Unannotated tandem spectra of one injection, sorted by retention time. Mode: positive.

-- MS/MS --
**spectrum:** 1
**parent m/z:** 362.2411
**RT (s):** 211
# m/z (Th)	Height
362.242	999

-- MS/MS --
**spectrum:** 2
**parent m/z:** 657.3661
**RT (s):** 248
# m/z (Th)	Height
657.365	999

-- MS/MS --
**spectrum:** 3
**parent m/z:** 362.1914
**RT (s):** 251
# m/z (Th)	Height
189.044	395
227.059	377
362.191	999

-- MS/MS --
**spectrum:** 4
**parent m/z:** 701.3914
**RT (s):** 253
# m/z (Th)	Height
701.389	999

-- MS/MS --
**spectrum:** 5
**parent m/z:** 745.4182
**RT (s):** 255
# m/z (Th)	Height
745.418	999

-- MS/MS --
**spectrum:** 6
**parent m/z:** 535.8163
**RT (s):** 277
# m/z (Th)	Height
144.077	990
166.093	999

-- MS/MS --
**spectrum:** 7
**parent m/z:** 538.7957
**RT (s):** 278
# m/z (Th)	Height
133.085	125
538.797	999

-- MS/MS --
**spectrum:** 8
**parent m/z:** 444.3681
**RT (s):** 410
# m/z (Th)	Height
95.087	113
99.044	212
109.102	153
119.087	117
133.102	79
161.130	86
245.225	211
246.229	82
263.233	161
307.263	999
308.266	389
325.270	111
326.278	77
399.166	190
400.181	121
413.177	99
444.365	590

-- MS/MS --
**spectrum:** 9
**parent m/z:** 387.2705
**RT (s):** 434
# m/z (Th)	Height
136.922	105
254.244	50
268.266	156
269.264	72
341.131	55
387.269	999

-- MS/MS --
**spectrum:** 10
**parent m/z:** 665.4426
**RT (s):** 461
# m/z (Th)	Height
665.444	999

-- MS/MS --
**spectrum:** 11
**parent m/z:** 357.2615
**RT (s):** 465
# m/z (Th)	Height
102.053	76
130.051	149
148.060	91
269.246	37
282.276	30
296.294	295
297.300	67
357.260	999

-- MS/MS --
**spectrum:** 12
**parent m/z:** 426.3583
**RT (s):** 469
# m/z (Th)	Height
95.086	30
96.091	23
107.087	31
109.101	54
137.132	39
151.148	23
163.149	25
307.263	999
308.265	265
426.357	186

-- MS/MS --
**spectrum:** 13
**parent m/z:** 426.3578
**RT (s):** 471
# m/z (Th)	Height
95.086	60
109.100	29
121.100	40
123.117	110
135.119	31
137.135	27
159.116	29
187.148	28
307.263	999
308.266	145
309.265	57
426.356	218

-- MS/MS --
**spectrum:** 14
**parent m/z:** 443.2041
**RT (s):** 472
# m/z (Th)	Height
142.938	210
144.933	48
363.254	88
443.203	999

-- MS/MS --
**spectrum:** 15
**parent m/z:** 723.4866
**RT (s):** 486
# m/z (Th)	Height
722.366	26
723.486	999

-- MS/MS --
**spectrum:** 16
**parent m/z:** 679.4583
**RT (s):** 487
# m/z (Th)	Height
133.082	17
679.460	999

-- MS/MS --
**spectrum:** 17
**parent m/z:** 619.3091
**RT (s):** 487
# m/z (Th)	Height
499.353	82
501.363	36
617.368	41
619.311	999

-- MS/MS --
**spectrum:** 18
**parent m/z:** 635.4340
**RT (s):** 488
# m/z (Th)	Height
133.088	18
339.155	18
539.420	12
635.436	999

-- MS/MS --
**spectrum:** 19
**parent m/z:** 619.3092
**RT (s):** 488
# m/z (Th)	Height
499.358	40
500.358	53
617.371	64
619.308	999

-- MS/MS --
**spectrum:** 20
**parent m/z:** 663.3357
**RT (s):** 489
# m/z (Th)	Height
543.390	35
544.389	42
563.400	25
663.337	999

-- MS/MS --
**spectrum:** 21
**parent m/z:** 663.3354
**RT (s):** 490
# m/z (Th)	Height
294.322	38
543.384	72
563.397	34
663.337	999

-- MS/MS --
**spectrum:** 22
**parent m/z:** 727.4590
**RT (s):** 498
# m/z (Th)	Height
727.459	999

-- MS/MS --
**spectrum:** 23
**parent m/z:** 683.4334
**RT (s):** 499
# m/z (Th)	Height
271.155	28
683.434	999

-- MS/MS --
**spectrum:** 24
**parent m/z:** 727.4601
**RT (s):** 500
# m/z (Th)	Height
727.458	999

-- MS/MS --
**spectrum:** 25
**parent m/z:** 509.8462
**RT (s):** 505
# m/z (Th)	Height
155.066	37
156.074	29
166.086	35
243.125	29
289.164	40
433.195	32
507.330	999
508.335	556

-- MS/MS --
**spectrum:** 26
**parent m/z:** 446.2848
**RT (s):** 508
# m/z (Th)	Height
283.261	150
289.157	115
375.192	75
443.334	112
446.285	999

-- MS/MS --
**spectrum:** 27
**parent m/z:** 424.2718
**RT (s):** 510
# m/z (Th)	Height
309.279	190
324.326	999
325.328	52
385.176	148
424.272	102

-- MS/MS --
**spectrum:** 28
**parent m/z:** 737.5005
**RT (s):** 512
# m/z (Th)	Height
133.090	13
737.500	999

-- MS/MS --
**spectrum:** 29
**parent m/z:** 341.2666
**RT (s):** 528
# m/z (Th)	Height
298.344	43
341.267	999

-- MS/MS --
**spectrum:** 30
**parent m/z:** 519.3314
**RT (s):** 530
# m/z (Th)	Height
133.085	63
162.992	59
177.111	93
188.099	62
333.188	46
357.209	44
359.209	65
375.211	53
377.216	47
419.221	51
516.324	49
517.371	489
519.331	999

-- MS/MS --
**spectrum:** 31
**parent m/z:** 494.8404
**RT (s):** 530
# m/z (Th)	Height
133.086	999
144.075	736
155.100	285
166.089	422
177.112	417
221.140	256
333.186	307
375.207	333
377.215	481
378.217	273
419.228	388
479.242	470

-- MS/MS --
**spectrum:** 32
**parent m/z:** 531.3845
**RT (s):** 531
# m/z (Th)	Height
497.822	43
531.385	999

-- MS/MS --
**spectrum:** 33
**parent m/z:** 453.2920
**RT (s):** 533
# m/z (Th)	Height
333.184	86
377.212	79
453.293	999

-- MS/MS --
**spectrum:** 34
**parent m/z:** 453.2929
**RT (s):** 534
# m/z (Th)	Height
144.077	116
453.293	999

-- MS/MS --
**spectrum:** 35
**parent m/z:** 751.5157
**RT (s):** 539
# m/z (Th)	Height
751.515	999

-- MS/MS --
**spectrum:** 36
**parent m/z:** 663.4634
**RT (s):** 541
# m/z (Th)	Height
663.466	999

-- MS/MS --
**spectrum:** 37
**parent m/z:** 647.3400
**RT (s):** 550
# m/z (Th)	Height
184.068	38
527.393	72
647.342	999

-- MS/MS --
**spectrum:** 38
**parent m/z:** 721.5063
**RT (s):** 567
# m/z (Th)	Height
283.266	36
721.505	999

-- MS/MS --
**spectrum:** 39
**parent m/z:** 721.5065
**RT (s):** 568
# m/z (Th)	Height
721.506	999

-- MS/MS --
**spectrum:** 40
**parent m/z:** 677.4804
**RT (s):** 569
# m/z (Th)	Height
133.086	5
677.480	999

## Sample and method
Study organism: Homo sapiens
MS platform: maXis
Preparation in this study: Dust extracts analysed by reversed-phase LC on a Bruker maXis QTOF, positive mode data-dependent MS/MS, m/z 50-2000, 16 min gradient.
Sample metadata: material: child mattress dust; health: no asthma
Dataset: Mattress Dust
